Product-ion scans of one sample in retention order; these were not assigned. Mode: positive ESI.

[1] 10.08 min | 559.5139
Ion m/z,Intensity
87.0422,0.063
101.0691,0.073
124.0545,0.098
125.0747,0.111
147.0503,0.102
180.9801,0.076
184.8937,0.083
200.1027,0.073
218.9178,0.092
222.9677,0.073
226.9462,0.197
240.9671,0.083
254.9808,0.070
262.9165,0.076
265.1797,0.079
322.8919,0.079
399.2285,0.095
422.8875,0.067
493.0113,0.070
515.3190,0.159
516.3273,0.156
519.3700,0.067
525.9973,0.133
540.3996,0.105
557.3657,0.209
557.4387,0.136
557.5505,0.079
559.5155,1.000

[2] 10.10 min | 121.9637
Ion m/z,Intensity
121.9653,1.000
122.0702,0.154
122.0957,0.226

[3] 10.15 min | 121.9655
Ion m/z,Intensity
80.0467,0.056
95.0614,0.091
121.9651,1.000

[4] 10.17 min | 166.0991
Ion m/z,Intensity
80.9445,0.033
81.0382,0.043
82.0263,0.027
84.0548,0.037
113.0452,0.031
123.0658,0.025
123.0777,0.031
123.0970,0.023
123.1179,0.031
124.0868,0.518
125.0679,0.075
125.1051,0.073
142.9686,0.028
148.0853,0.061
163.0865,0.035
166.0964,1.000

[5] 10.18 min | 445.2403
Ion m/z,Intensity
140.0756,0.091
162.9937,0.065
173.1873,0.062
182.9026,0.048
184.8939,0.062
213.0964,0.059
216.9221,0.082
243.0224,0.068
243.9375,0.048
276.9667,0.094
302.2331,0.065
322.2834,0.068
342.1676,0.057
371.2450,0.091
374.2914,0.085
375.2254,0.065
397.3044,0.062
399.2321,0.122
404.9847,0.059
428.1234,0.065
430.1405,0.059
430.3327,0.048
442.0873,0.057
443.2367,0.051
443.3056,0.499
443.4500,0.048
445.2392,1.000

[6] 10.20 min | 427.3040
Ion m/z,Intensity
90.9766,0.317
125.0529,0.071
148.0116,0.071
169.0375,0.068
189.0501,0.071
198.9950,0.055
226.9531,0.178
258.9022,0.079
278.9859,0.074
287.0557,0.049
290.9302,0.057
290.9595,0.068
293.9924,0.046
298.9173,0.074
317.1349,0.052
333.9722,0.071
340.2013,0.117
357.1987,0.060
358.2003,0.049
361.0223,0.076
361.9767,0.057
380.3090,0.076
386.9205,0.076
388.9256,0.066
390.2877,0.063
411.1642,0.090
425.2887,0.137
427.3011,1.000

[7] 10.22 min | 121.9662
Ion m/z,Intensity
103.0553,0.039
121.9646,1.000

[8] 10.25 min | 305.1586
Ion m/z,Intensity
87.9757,0.055
91.0512,0.088
104.0727,0.053
105.0042,0.076
133.0432,0.035
155.9637,0.057
168.0217,0.035
170.0277,0.063
187.0848,0.047
189.9891,0.039
190.0226,0.072
212.2345,0.217
214.9955,0.037
245.1736,0.037
257.9994,0.088
260.2192,0.037
289.2245,0.045
303.1444,0.070
305.1560,1.000

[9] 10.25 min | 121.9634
Ion m/z,Intensity
103.9548,0.137
110.9414,0.055
121.9646,1.000

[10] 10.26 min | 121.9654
Ion m/z,Intensity
80.9393,0.024
121.9648,1.000

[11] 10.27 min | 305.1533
Ion m/z,Intensity
80.0440,0.046
80.9472,0.044
82.9467,0.050
90.9782,0.048
91.0521,0.193
104.0064,0.088
148.0094,0.044
170.0296,0.052
170.9828,0.044
190.0154,0.063
191.0135,0.033
212.2448,0.052
214.2394,0.035
249.2479,0.037
258.9935,0.050
303.1401,0.063
303.3024,0.052
305.1559,1.000

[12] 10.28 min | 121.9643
Ion m/z,Intensity
79.0557,0.030
93.0703,0.040
98.9497,0.028
103.9616,0.023
121.9654,1.000

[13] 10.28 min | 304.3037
Ion m/z,Intensity
91.0528,0.705
120.9873,0.239
155.9374,0.239
162.9962,0.602
168.0417,0.352
169.0307,0.239
170.0391,0.239
190.0202,1.000
212.2344,0.375
236.9880,0.295
280.8562,0.455
284.2921,0.182
284.9569,0.250
302.2710,0.568

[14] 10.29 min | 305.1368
Ion m/z,Intensity
87.9757,0.198
116.0176,0.160
135.0538,0.274
155.9650,0.179
167.1056,0.189
168.0379,1.000
170.0311,0.236
172.9975,0.208
181.0260,0.179
212.2319,0.821
215.1877,0.170
229.0782,0.292
244.1004,0.321
258.0159,0.764
259.0206,0.189
265.1620,0.311
290.2144,0.170
303.1118,0.264
303.1523,0.811

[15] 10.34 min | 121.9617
Ion m/z,Intensity
121.0746,0.052
121.9659,1.000
122.0719,0.137
122.0960,0.130

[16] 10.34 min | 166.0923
Ion m/z,Intensity
83.0593,0.084
84.0566,0.090
123.0750,0.069
123.0919,0.057
123.8626,0.060
124.0870,1.000
126.0012,0.057
150.0653,0.090

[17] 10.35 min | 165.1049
Ion m/z,Intensity
83.0585,0.083
106.9047,0.073
123.0922,0.083
124.0854,1.000
125.0702,0.126
125.0884,0.166
147.9816,0.060

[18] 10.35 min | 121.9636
Ion m/z,Intensity
121.9645,1.000
122.0181,0.055
122.0660,0.067
122.1003,0.055

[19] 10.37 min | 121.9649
Ion m/z,Intensity
88.9501,0.061
93.0700,0.059
98.9469,0.057
99.9619,0.049
101.8868,0.174
121.9647,1.000

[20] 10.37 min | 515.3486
Ion m/z,Intensity
90.9751,0.062
102.1251,0.080
170.9098,0.051
209.8783,0.058
214.0506,0.054
222.1370,0.040
229.9074,0.045
242.8408,0.040
248.9896,0.045
254.0477,0.054
268.0602,0.062
313.1654,0.062
317.8692,0.074
320.8623,0.045
347.0255,0.040
355.1935,0.074
381.2905,0.047
383.0064,0.040
385.0626,0.078
390.8644,0.042
399.9154,0.054
453.4969,0.069
474.9670,0.060
479.3284,0.040
503.2347,0.049
512.5107,0.045
513.3519,0.069
515.3536,1.000

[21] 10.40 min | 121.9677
Ion m/z,Intensity
96.0536,0.063
121.9655,1.000

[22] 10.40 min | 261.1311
Ion m/z,Intensity
90.9751,0.079
125.9612,0.051
178.1318,0.056
201.1290,0.056
214.0069,0.056
232.9059,0.051
261.1324,1.000

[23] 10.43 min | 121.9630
Ion m/z,Intensity
80.9404,0.068
121.9645,1.000

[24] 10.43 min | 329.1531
Ion m/z,Intensity
90.9718,0.094
124.0894,0.104
158.9599,0.123
207.1207,0.152
230.1337,0.065
244.0237,0.091
261.1422,0.074
262.9235,0.097
283.0216,0.136
283.1307,0.068
327.0886,0.055
327.1636,0.081
327.2567,0.097
327.3169,0.061
329.1540,1.000

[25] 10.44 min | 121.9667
Ion m/z,Intensity
81.0676,0.051
96.0809,0.037
121.9655,1.000

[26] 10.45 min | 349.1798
Ion m/z,Intensity
80.9468,0.066
148.0539,0.072
160.0706,0.052
161.0683,0.061
212.9720,0.078
227.2052,0.064
227.9376,0.084
279.1835,0.052
308.0561,0.055
322.2389,0.058
347.1707,0.075
349.1845,1.000

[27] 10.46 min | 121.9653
Ion m/z,Intensity
80.9373,0.028
121.9647,1.000

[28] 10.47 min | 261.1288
Ion m/z,Intensity
82.0260,0.083
90.9749,0.129
139.1003,0.030
165.0996,0.062
175.0544,0.039
178.1079,0.050
205.0960,0.039
217.0483,0.044
243.0828,0.032
243.1405,0.030
259.1259,0.053
261.1289,1.000

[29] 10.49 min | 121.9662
Ion m/z,Intensity
81.0566,0.076
96.0425,0.082
106.0652,0.051
107.0727,0.066
121.9650,1.000

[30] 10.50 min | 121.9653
Ion m/z,Intensity
121.9651,1.000
122.0983,0.120

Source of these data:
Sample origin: Homo sapiens
Instrument: maXis
Study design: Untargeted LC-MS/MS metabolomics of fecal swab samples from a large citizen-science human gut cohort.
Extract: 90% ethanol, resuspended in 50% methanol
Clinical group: unhealthy (not otherwise specified)
Material: feces
Title: AmericanGut3K dataset
Tags: Fecal
